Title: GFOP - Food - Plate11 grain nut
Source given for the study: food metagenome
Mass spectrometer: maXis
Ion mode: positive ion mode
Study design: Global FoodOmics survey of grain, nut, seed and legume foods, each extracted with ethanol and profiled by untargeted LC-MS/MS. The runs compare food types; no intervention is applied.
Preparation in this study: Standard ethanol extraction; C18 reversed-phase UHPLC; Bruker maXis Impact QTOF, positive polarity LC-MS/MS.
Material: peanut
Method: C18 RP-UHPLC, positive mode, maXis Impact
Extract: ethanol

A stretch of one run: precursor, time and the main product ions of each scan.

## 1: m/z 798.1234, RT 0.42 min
- 160.0761  100
- 161.0797  12
- 177.1026  27
- 178.1058  4
- 622.0295  18
- 623.0301  3

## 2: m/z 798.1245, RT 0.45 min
- 160.0761  100
- 161.0791  12
- 177.1023  22
- 178.1041  2
- 622.0252  17

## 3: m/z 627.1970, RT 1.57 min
- 222.0435  12
- 240.0527  16
- 333.0743  17
- 351.0861  100
- 352.0898  16
- 369.1008  20
- 623.0321  13
- 624.0323  93
- 625.0374  22
- 627.1987  13

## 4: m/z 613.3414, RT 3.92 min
- 127.0412  6
- 146.0600  45
- 163.1089  8
- 181.1211  38
- 182.1262  8
- 190.0509  17
- 191.1060  8
- 209.1196  14
- 227.1295  33
- 613.3381  100

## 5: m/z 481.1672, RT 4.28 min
- 301.0772  3
- 437.2096  5
- 481.1676  100

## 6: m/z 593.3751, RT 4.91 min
- 253.1956  25
- 254.1972  7
- 271.2063  100
- 272.2099  25
- 355.2633  17
- 395.2900  6
- 413.3060  50
- 414.3095  14
- 431.3166  52
- 432.3187  13

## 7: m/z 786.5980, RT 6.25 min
- 184.0730  100
- 185.0765  5
- 603.5515  3
- 786.6020  14

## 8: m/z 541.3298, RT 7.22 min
- 104.1078  48
- 146.9825  17
- 184.0732  10
- 339.2900  19
- 475.2189  5
- 485.2649  100
- 486.2697  21
- 504.3443  11
- 539.3201  53
- 541.3293  16

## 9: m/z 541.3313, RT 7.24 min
- 86.0968  11
- 104.1082  35
- 146.9807  13
- 184.0745  9
- 339.2905  22
- 485.2658  100
- 486.2644  17
- 504.3506  11
- 539.3173  55
- 541.3279  8

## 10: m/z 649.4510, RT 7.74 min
- 184.0735  5
- 189.1151  2
- 346.2731  3
- 509.3914  2
- 510.3951  2
- 649.4520  100

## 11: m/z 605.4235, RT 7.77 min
- 603.5319  11
- 605.4246  100

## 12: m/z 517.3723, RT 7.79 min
- 184.0731  3
- 449.2060  2
- 517.3719  100
